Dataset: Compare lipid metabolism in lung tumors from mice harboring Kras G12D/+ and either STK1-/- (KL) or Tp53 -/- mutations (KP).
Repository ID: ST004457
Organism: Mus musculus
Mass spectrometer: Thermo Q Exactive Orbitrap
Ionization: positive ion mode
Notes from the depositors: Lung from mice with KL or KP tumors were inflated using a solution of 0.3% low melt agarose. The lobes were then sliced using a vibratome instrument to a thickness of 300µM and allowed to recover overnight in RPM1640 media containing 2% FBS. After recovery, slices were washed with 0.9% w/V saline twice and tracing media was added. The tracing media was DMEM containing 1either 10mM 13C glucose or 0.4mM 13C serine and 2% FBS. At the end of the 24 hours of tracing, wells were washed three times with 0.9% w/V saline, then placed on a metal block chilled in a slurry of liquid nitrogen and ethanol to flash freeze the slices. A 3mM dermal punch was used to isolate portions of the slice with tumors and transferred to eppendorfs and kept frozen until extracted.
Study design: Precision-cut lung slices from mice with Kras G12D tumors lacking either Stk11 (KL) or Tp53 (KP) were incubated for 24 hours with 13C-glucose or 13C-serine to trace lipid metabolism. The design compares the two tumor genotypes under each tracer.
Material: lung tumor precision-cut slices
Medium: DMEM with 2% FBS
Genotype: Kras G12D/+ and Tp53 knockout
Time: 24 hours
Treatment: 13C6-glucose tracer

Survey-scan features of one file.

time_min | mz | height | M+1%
13.80 | 666.639 | 1.1e7 | 47
13.81 | 827.699 | 1.2e7 | 53
13.81 | 850.632 | 6.6e6 | 57
13.86 | 662.572 | 3.6e7 | 45
13.86 | 892.679 | 6.1e6 | 56
13.87 | 665.581 | 8.4e6 | 43
13.87 | 645.545 | 6.9e6 | 39
13.87 | 667.527 | 5.8e6 | 47
13.90 | 620.561 | 3.4e7 | 43
13.90 | 603.535 | 2.8e7 | 44
13.90 | 625.516 | 8.3e6 | 43
13.91 | 868.679 | 7.1e6 | 52
13.92 | 638.572 | 2.5e7 | 45
13.92 | 641.582 | 1.5e7 | 39
13.93 | 606.544 | 7.5e6 | 37
13.98 | 648.628 | 3.9e7 | 48
14.01 | 593.598 | 1.3e7 | 40
14.02 | 840.699 | 1.0e7 | 29
14.03 | 818.713 | 7.4e7 | -
14.03 | 812.698 | 4.3e7 | 52
14.03 | 820.720 | 3.0e7 | -
14.03 | 800.707 | 2.0e7 | 45
14.03 | 822.729 | 1.9e7 | -
14.03 | 794.687 | 1.2e7 | 56
14.03 | 824.736 | 1.1e7 | -
14.05 | 646.577 | 1.0e7 | 44
14.06 | 631.603 | 2.0e7 | 41
14.07 | 596.565 | 1.7e7 | 40
14.07 | 681.618 | 9.4e6 | 43
14.07 | 803.700 | 6.0e6 | 51
14.13 | 815.700 | 8.0e8 | 53
14.13 | 819.715 | 4.4e7 | -
14.13 | 1630.392 | 1.3e7 | 108
14.13 | 823.728 | 9.2e6 | -
14.13 | 829.745 | 8.6e6 | 57
14.13 | 833.758 | 7.0e6 | -
14.14 | 837.680 | 2.7e7 | 54
14.14 | 821.720 | 2.2e7 | -
14.14 | 827.739 | 6.9e6 | 62
14.19 | 841.714 | 9.3e7 | 57
14.20 | 622.613 | 4.5e7 | 44
14.20 | 604.602 | 3.9e7 | 46
14.24 | 637.662 | 2.1e7 | 48
14.24 | 555.534 | 7.6e6 | 40
14.25 | 655.672 | 2.8e7 | 48
14.29 | 648.629 | 2.2e8 | 48
14.29 | 630.618 | 1.7e8 | 47
14.29 | 670.610 | 2.1e7 | 47
14.29 | 1296.251 | 7.4e6 | 98
14.29 | 1318.232 | 7.2e6 | 103
14.34 | 820.733 | 1.5e7 | 50
14.36 | 614.572 | 1.2e7 | 39
14.36 | 617.582 | 1.1e7 | 35
14.36 | 579.535 | 1.9e7 | 40
14.36 | 582.544 | 1.5e7 | 35
14.38 | 769.702 | 1.4e7 | 49
14.40 | 537.524 | 2.4e7 | 42
14.40 | 753.428 | 6.6e6 | 34
14.41 | 555.535 | 1.9e7 | 38
14.41 | 572.561 | 1.5e7 | 36
14.47 | 844.720 | 8.1e6 | -
14.50 | 840.707 | 6.6e6 | -
14.51 | 674.644 | 3.0e7 | 49
14.51 | 656.634 | 1.9e7 | 49
14.52 | 624.629 | 1.9e7 | 51
14.53 | 817.715 | 6.6e7 | 55
14.53 | 821.729 | 6.3e6 | 45
14.54 | 640.587 | 1.1e7 | 41
14.54 | 605.550 | 8.8e6 | 41
14.57 | 852.647 | 1.0e7 | 53
14.57 | 668.655 | 1.0e7 | 43
14.58 | 598.577 | 9.3e6 | 43
14.58 | 581.550 | 7.5e6 | 38
14.58 | 563.540 | 7.0e6 | 41
14.62 | 650.644 | 7.2e7 | 48
14.62 | 829.716 | 1.9e7 | 53
14.65 | 636.629 | 2.0e7 | 45
14.65 | 618.618 | 1.7e7 | 44
14.65 | 646.577 | 7.8e6 | 43
14.65 | 894.695 | 7.6e6 | 57
14.73 | 990.755 | 6.0e6 | -
14.76 | 993.765 | 9.2e6 | 67
14.86 | 676.660 | 8.5e6 | 51
14.90 | 846.749 | 1.3e7 | 51
14.90 | 840.728 | 1.3e7 | 57
14.90 | 868.730 | 6.9e6 | -
14.92 | 819.717 | 1.2e7 | 55
14.94 | 869.733 | 2.0e7 | 57
14.94 | 866.723 | 1.1e7 | 66
14.94 | 943.748 | 1.0e7 | 64
14.94 | 940.738 | 7.6e6 | 71
15.03 | 969.764 | 9.1e6 | 65
15.03 | 895.748 | 8.5e6 | 58
15.09 | 796.720 | 1.1e7 | 39
15.10 | 843.730 | 6.4e7 | 53
15.11 | 792.707 | 9.3e6 | 53
15.14 | 650.644 | 2.5e8 | 47
15.14 | 632.634 | 2.0e8 | 47
15.14 | 795.717 | 2.2e7 | -
15.14 | 672.626 | 2.0e7 | 43
15.14 | 654.657 | 1.6e7 | 41
15.14 | 1300.281 | 1.0e7 | 88
15.14 | 638.654 | 6.9e6 | 42
15.15 | 636.647 | 1.2e7 | 43
15.15 | 1322.263 | 8.4e6 | 97
15.20 | 556.530 | 1.2e7 | 35
15.23 | 676.660 | 4.3e7 | 51
15.23 | 658.649 | 2.8e7 | 52
15.27 | 599.503 | 9.2e6 | 42
15.27 | 830.663 | 7.2e6 | 53
15.28 | 1467.006 | 9.1e6 | 92
15.28 | 1449.980 | 6.4e6 | 91
15.37 | 642.603 | 7.5e6 | 40
15.39 | 607.566 | 1.2e7 | 43
15.42 | 845.733 | 1.7e7 | 55
15.42 | 842.723 | 1.2e7 | -
15.42 | 966.754 | 7.3e6 | 71
15.45 | 919.749 | 2.4e7 | 59
15.45 | 916.739 | 1.7e7 | 63
15.45 | 565.555 | 1.1e7 | 39
15.45 | 600.592 | 9.4e6 | 37
15.45 | 583.566 | 9.3e6 | 40
15.52 | 945.764 | 1.2e7 | 59
15.52 | 942.754 | 7.7e6 | -
15.54 | 656.673 | 6.5e6 | 40
15.55 | 652.660 | 7.1e7 | 53
15.57 | 785.738 | 9.5e6 | 52
15.65 | 678.675 | 8.8e6 | 53
15.66 | 818.723 | 2.0e7 | 57
15.67 | 821.733 | 3.8e7 | 54
15.68 | 895.748 | 3.3e7 | 59
15.69 | 892.739 | 2.3e7 | 64
15.69 | 664.660 | 1.0e7 | 48
15.69 | 646.649 | 7.5e6 | 46
15.88 | 1469.022 | 7.4e6 | 89
15.89 | 1016.770 | 1.1e7 | 77
15.90 | 1019.779 | 1.5e7 | 69
15.96 | 945.764 | 2.5e7 | 61
15.96 | 942.754 | 2.3e7 | 65
16.18 | 744.592 | 7.3e6 | 52
16.18 | 727.565 | 5.9e6 | 55
16.21 | 871.748 | 3.6e7 | 55
16.21 | 868.738 | 2.3e7 | 63
16.28 | 678.675 | 4.0e7 | 50
16.30 | 660.665 | 2.8e7 | 50
16.30 | 700.657 | 5.9e6 | 46
16.44 | 995.779 | 3.6e7 | 66
16.44 | 992.769 | 2.7e7 | 71
16.44 | 923.770 | 6.0e6 | -
16.45 | 918.754 | 2.6e7 | 66
16.47 | 584.561 | 3.0e7 | 37
16.52 | 945.764 | 4.3e7 | 61
16.52 | 847.748 | 3.2e7 | 57
16.52 | 844.738 | 2.2e7 | 59
16.52 | 942.754 | 2.1e7 | 69
16.66 | 771.717 | 1.2e7 | 49
16.66 | 768.707 | 6.6e6 | 53
16.78 | 972.783 | 3.1e7 | -
16.81 | 973.786 | 1.1e7 | 24
16.81 | 680.691 | 5.8e6 | 49
16.82 | 971.779 | 4.9e7 | -
16.82 | 897.764 | 3.9e7 | 58
16.82 | 968.770 | 3.4e7 | 69
16.82 | 894.754 | 2.8e7 | 65
16.84 | 863.691 | 7.3e6 | 70
16.85 | 880.718 | 2.0e7 | 65
17.09 | 921.764 | 3.9e7 | 58
17.09 | 919.757 | 2.0e7 | 42
17.11 | 918.754 | 3.1e7 | -
17.15 | 870.752 | 2.4e7 | -
17.16 | 873.761 | 3.1e7 | 51
17.21 | 808.769 | 6.4e6 | -
17.22 | 809.773 | 1.0e7 | 48
17.24 | 797.733 | 5.5e7 | 54
17.24 | 795.726 | 1.5e7 | -
17.24 | 807.766 | 1.1e7 | -
17.24 | 688.602 | 9.6e6 | 50
17.24 | 803.753 | 6.4e6 | 77
17.24 | 806.763 | 6.1e6 | -
17.26 | 794.723 | 2.8e7 | -
17.26 | 796.730 | 6.5e6 | -
17.27 | 805.759 | 8.5e6 | -
17.34 | 868.739 | 5.1e7 | 65
17.34 | 881.781 | 1.2e7 | 61
17.35 | 871.749 | 1.0e8 | 56
17.35 | 879.775 | 9.5e6 | 72
17.35 | 877.768 | 7.1e6 | 77
17.37 | 876.703 | 7.3e6 | -
17.37 | 885.795 | 6.5e6 | -
17.42 | 947.779 | 4.3e7 | 64
17.42 | 944.770 | 3.3e7 | 69
17.42 | 896.760 | 6.5e6 | -
17.43 | 897.764 | 4.1e7 | 60
17.43 | 894.754 | 2.5e7 | -
17.45 | 895.757 | 1.6e7 | -
17.55 | 997.795 | 6.2e6 | 67
17.67 | 923.780 | 9.4e6 | 63
18.02 | 790.560 | 1.0e7 | 50
18.03 | 812.544 | 8.2e6 | 50
